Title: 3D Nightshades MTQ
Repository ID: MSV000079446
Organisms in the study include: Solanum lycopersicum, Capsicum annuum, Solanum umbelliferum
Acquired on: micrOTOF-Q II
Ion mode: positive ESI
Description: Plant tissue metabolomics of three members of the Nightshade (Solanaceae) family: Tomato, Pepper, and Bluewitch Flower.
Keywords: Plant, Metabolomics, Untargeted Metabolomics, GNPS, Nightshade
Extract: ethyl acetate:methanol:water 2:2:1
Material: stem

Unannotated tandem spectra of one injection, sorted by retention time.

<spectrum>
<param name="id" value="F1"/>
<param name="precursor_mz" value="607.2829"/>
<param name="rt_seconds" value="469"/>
<mz_values>460.229 461.235 547.277 548.279 549.278 575.266 579.296</mz_values>
<intensity_values>0.06 0.07 1.00 0.41 0.06 0.03 0.04</intensity_values>
</spectrum>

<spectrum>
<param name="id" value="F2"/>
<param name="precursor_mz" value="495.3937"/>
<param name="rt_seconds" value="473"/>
<mz_values>139.075 319.306 320.301 347.326 403.355 417.370 418.370 445.368 477.394 478.400</mz_values>
<intensity_values>0.37 0.28 0.20 0.48 0.22 0.65 0.23 0.76 1.00 0.28</intensity_values>
</spectrum>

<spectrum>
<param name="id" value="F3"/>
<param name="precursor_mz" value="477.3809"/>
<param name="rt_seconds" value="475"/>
<mz_values>249.067 250.074 305.128 306.131 361.191 362.196 363.195 418.255 419.260 474.344</mz_values>
<intensity_values>0.25 0.21 0.51 0.55 1.00 0.88 0.24 0.30 0.14 0.12</intensity_values>
</spectrum>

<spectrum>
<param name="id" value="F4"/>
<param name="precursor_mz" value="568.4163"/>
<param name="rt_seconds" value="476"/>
<mz_values>119.085 131.084 133.101 145.100 157.100 159.116 197.131 209.132 211.148 338.260</mz_values>
<intensity_values>0.82 0.51 0.62 1.00 0.60 0.49 0.52 0.57 0.52 0.52</intensity_values>
</spectrum>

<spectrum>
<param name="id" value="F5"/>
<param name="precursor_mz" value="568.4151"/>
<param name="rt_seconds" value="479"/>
<mz_values>105.068 119.086 133.099 145.100 157.099 159.117 183.118 197.133 209.132 476.363</mz_values>
<intensity_values>0.38 0.54 0.49 0.63 0.64 0.56 0.45 0.57 0.56 1.00</intensity_values>
</spectrum>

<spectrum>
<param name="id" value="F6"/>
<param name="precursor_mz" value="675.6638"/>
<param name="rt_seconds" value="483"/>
<mz_values>95.083 97.097 121.101 135.117 303.306 304.310 321.317 322.320 338.344 339.346</mz_values>
<intensity_values>0.05 0.06 0.05 0.08 0.29 0.06 0.37 0.08 1.00 0.23</intensity_values>
</spectrum>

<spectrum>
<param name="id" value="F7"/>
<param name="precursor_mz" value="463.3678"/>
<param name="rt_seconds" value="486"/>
<mz_values>139.075 301.289 319.301 347.330 348.337 417.375 418.374 445.366 446.371 463.373</mz_values>
<intensity_values>0.70 0.27 0.50 0.73 0.24 0.94 0.51 1.00 0.28 0.31</intensity_values>
</spectrum>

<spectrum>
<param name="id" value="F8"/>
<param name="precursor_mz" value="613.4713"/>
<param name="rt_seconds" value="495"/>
<mz_values>95.081 107.082 109.100 133.098 145.097 259.204 335.259 337.273 595.468 596.482</mz_values>
<intensity_values>0.40 0.35 0.38 0.34 0.46 0.37 1.00 0.35 0.53 0.45</intensity_values>
</spectrum>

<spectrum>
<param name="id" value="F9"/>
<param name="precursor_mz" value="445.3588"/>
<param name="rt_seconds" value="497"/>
<mz_values>93.066 95.083 107.082 137.058 139.075 151.072 307.302 399.369 417.370 418.377</mz_values>
<intensity_values>0.31 0.25 0.45 0.33 1.00 0.26 0.57 0.23 0.80 0.26</intensity_values>
</spectrum>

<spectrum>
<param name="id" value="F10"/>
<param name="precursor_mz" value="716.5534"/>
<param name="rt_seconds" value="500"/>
<mz_values>95.082 264.268 265.273 272.261 282.281 283.283 518.491 536.503 537.506 538.504</mz_values>
<intensity_values>0.04 0.17 0.05 0.08 0.28 0.07 0.08 1.00 0.33 0.07</intensity_values>
</spectrum>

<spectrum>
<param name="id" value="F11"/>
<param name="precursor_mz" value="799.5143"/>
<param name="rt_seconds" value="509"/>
<mz_values>128.044 243.082 243.209 263.240 337.271 519.282 520.289 521.296 522.308 799.525</mz_values>
<intensity_values>0.04 0.05 0.04 0.04 0.05 0.21 0.06 0.38 0.10 1.00</intensity_values>
</spectrum>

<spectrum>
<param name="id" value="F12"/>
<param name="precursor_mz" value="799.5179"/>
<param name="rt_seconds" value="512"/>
<mz_values>161.121 335.250 517.254 519.279 520.288 521.306 522.305 797.547 799.523</mz_values>
<intensity_values>0.05 0.05 0.04 0.52 0.10 0.28 0.08 0.05 1.00</intensity_values>
</spectrum>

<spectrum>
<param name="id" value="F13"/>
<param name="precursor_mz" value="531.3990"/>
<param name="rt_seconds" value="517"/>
<mz_values>101.067 104.998 123.007 177.022 179.073 266.166 327.213 345.205 346.199 531.405</mz_values>
<intensity_values>0.06 1.00 0.04 0.13 0.04 0.04 0.04 0.14 0.05 0.04</intensity_values>
</spectrum>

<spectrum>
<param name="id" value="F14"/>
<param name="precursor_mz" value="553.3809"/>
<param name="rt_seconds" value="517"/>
<mz_values>124.086 263.195 312.172 313.180 314.183 315.179 553.386</mz_values>
<intensity_values>0.10 0.04 0.03 1.00 0.16 0.05 0.34</intensity_values>
</spectrum>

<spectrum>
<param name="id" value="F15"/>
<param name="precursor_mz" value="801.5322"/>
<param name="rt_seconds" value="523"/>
<mz_values>109.029 123.122 127.030 243.087 263.238 337.273 387.301 521.307 522.313 574.162</mz_values>
<intensity_values>0.05 0.06 0.07 0.05 0.07 0.09 0.05 1.00 0.23 0.05</intensity_values>
</spectrum>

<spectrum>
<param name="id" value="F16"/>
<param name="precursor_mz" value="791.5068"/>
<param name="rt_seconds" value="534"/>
<mz_values>111.090 273.059 313.279 491.300 511.291 512.292 535.290 536.292 537.294 615.499</mz_values>
<intensity_values>0.11 0.13 0.11 0.12 0.54 0.24 1.00 0.20 0.14 0.24</intensity_values>
</spectrum>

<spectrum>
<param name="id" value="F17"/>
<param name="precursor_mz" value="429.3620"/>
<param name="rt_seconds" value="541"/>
<mz_values>109.096 149.096 163.115 164.080 165.090 176.078 177.090 191.105 205.124 219.137</mz_values>
<intensity_values>0.14 0.12 0.17 0.26 1.00 0.12 0.14 0.15 0.36 0.15</intensity_values>
</spectrum>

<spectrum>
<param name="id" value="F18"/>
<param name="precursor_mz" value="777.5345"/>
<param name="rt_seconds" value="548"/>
<mz_values>168.106 243.086 329.236 497.307 498.291 521.299 522.297 777.543</mz_values>
<intensity_values>0.05 0.04 0.05 0.18 0.10 0.25 0.06 1.00</intensity_values>
</spectrum>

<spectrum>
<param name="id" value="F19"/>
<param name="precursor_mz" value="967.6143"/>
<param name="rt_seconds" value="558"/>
<mz_values>347.091 365.114 405.132 521.303 525.332 683.357 684.361 687.395 688.392 805.578</mz_values>
<intensity_values>0.15 0.13 0.13 0.32 0.14 1.00 0.33 0.46 0.32 0.41</intensity_values>
</spectrum>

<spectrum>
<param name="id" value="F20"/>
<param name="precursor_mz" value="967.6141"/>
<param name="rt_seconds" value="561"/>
<mz_values>347.091 521.299 627.238 683.359 684.366 685.367 687.388 688.392 805.576 806.571</mz_values>
<intensity_values>0.18 0.25 0.17 1.00 0.22 0.19 0.63 0.49 0.30 0.19</intensity_values>
</spectrum>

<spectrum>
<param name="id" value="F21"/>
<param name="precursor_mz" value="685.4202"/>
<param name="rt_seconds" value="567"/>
<mz_values>552.337 639.500 646.532</mz_values>
<intensity_values>0.95 1.00 0.95</intensity_values>
</spectrum>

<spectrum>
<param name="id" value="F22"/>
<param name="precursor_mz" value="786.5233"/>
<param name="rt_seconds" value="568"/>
<mz_values>123.090 124.086 125.083 383.144 439.202 495.264 496.272 551.331 552.332 607.390</mz_values>
<intensity_values>0.28 1.00 0.14 0.07 0.16 0.47 0.12 0.27 0.15 0.16</intensity_values>
</spectrum>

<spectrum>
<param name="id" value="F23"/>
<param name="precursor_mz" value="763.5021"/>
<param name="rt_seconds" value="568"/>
<mz_values>97.074 100.074 101.069 102.071 102.126 495.271 496.269</mz_values>
<intensity_values>0.13 0.04 1.00 0.06 0.15 0.10 0.04</intensity_values>
</spectrum>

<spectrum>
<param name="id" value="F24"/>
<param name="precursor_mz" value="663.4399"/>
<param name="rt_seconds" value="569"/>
<mz_values>327.081 383.140 384.143 439.202 440.207 495.267 496.270 551.330 552.331 607.389</mz_values>
<intensity_values>0.10 0.14 0.05 0.32 0.09 1.00 0.32 0.46 0.20 0.13</intensity_values>
</spectrum>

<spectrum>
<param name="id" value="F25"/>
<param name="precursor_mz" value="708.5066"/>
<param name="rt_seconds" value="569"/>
<mz_values>439.202 440.210 495.267 496.268 551.329 552.332 597.489 607.387 608.390 663.459</mz_values>
<intensity_values>0.30 0.10 1.00 0.41 0.89 0.39 0.09 0.65 0.22 0.16</intensity_values>
</spectrum>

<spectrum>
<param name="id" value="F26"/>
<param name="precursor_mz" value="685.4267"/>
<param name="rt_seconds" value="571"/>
<mz_values>331.259 551.540 575.517</mz_values>
<intensity_values>1.00 0.48 0.62</intensity_values>
</spectrum>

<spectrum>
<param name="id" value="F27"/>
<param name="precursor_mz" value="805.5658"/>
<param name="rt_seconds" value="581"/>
<mz_values>243.081 337.268 341.306 521.301 522.308 523.305 525.334 526.339 803.581 805.574</mz_values>
<intensity_values>0.03 0.04 0.02 0.30 0.10 0.02 0.16 0.05 0.02 1.00</intensity_values>
</spectrum>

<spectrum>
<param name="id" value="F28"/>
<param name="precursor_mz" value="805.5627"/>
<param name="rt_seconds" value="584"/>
<mz_values>243.094 280.262 313.264 521.300 522.307 525.329 643.540 801.550 803.568 805.566</mz_values>
<intensity_values>0.08 0.07 0.06 0.48 0.16 0.30 0.08 0.10 0.25 1.00</intensity_values>
</spectrum>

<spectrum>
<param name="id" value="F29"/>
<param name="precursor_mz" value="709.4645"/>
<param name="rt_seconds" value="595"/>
<mz_values>134.978 283.258 453.242 454.246 575.502 576.509 577.499 597.475 600.486 706.457</mz_values>
<intensity_values>0.30 0.24 0.34 0.28 1.00 0.78 0.28 0.64 0.24 0.24</intensity_values>
</spectrum>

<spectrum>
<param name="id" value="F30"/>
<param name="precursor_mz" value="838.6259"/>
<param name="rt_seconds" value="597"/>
<mz_values>93.070 109.094 147.114 199.139 222.054 248.073 586.329 803.584 822.660 838.626</mz_values>
<intensity_values>0.03 0.06 0.03 0.03 0.06 0.03 0.03 0.03 0.03 1.00</intensity_values>
</spectrum>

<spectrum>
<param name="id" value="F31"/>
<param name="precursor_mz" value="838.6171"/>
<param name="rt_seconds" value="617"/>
<mz_values>438.275 500.304 501.313 551.357 583.600 676.572 719.361 736.976 837.109 838.622</mz_values>
<intensity_values>0.02 0.02 0.02 0.02 0.02 0.02 0.02 0.02 0.01 1.00</intensity_values>
</spectrum>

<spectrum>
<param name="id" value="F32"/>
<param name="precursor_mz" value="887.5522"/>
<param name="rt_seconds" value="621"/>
<mz_values>459.201 533.245 575.249 576.258 593.260 607.245 611.242 827.538 828.532 887.554</mz_values>
<intensity_values>0.06 0.05 0.10 0.05 0.08 0.05 0.05 0.13 0.06 1.00</intensity_values>
</spectrum>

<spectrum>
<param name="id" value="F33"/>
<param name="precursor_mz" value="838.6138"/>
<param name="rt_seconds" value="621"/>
<mz_values>203.044 375.233 496.318 500.308 551.349 614.480 615.478 658.563 832.766 838.623</mz_values>
<intensity_values>0.03 0.03 0.04 0.03 0.03 0.05 0.03 0.03 0.02 1.00</intensity_values>
</spectrum>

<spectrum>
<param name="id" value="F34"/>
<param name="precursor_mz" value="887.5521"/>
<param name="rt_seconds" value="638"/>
<mz_values>459.212 473.225 474.229 487.237 515.233 516.237 547.253 575.251 576.257 885.533</mz_values>
<intensity_values>0.23 0.38 0.11 0.25 0.61 0.24 0.19 1.00 0.35 0.19</intensity_values>
</spectrum>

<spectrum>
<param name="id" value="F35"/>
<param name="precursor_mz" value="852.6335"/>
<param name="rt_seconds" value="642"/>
<mz_values>101.064 500.321 546.688 672.572 841.268 849.758 849.960 850.139 852.639</mz_values>
<intensity_values>0.03 0.04 0.02 0.02 0.02 0.02 0.03 0.02 1.00</intensity_values>
</spectrum>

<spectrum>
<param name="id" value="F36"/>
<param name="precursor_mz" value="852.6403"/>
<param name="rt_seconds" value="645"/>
<mz_values>203.053 493.312 609.728 648.076 691.608 844.248 849.975 850.164 850.544 852.633</mz_values>
<intensity_values>0.04 0.02 0.02 0.02 0.03 0.03 0.03 0.09 0.03 1.00</intensity_values>
</spectrum>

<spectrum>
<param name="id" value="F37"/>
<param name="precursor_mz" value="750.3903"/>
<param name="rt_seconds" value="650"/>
<mz_values>521.214 653.312 693.330 694.334 695.350 709.368 710.366 711.365 712.364 713.362</mz_values>
<intensity_values>0.03 0.05 0.08 0.05 0.04 1.00 0.58 0.54 0.24 0.04</intensity_values>
</spectrum>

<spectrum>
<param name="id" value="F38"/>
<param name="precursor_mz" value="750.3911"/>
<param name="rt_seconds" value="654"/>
<mz_values>505.377 639.503 693.333 695.341 709.369 710.372 711.366 712.360</mz_values>
<intensity_values>0.05 0.08 0.07 0.08 1.00 0.48 0.48 0.17</intensity_values>
</spectrum>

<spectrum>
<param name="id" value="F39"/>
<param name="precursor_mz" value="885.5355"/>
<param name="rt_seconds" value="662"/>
<mz_values>519.230 547.221 548.222 549.231 579.252 580.258 606.235 607.241 608.249 609.253</mz_values>
<intensity_values>0.08 1.00 0.39 0.11 0.17 0.05 0.35 0.95 0.29 0.09</intensity_values>
</spectrum>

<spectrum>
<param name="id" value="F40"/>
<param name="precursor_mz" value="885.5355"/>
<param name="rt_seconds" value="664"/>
<mz_values>547.220 548.224 549.226 579.254 580.250 606.235 607.241 608.247 609.251 857.544</mz_values>
<intensity_values>1.00 0.34 0.07 0.16 0.10 0.32 0.97 0.36 0.10 0.03</intensity_values>
</spectrum>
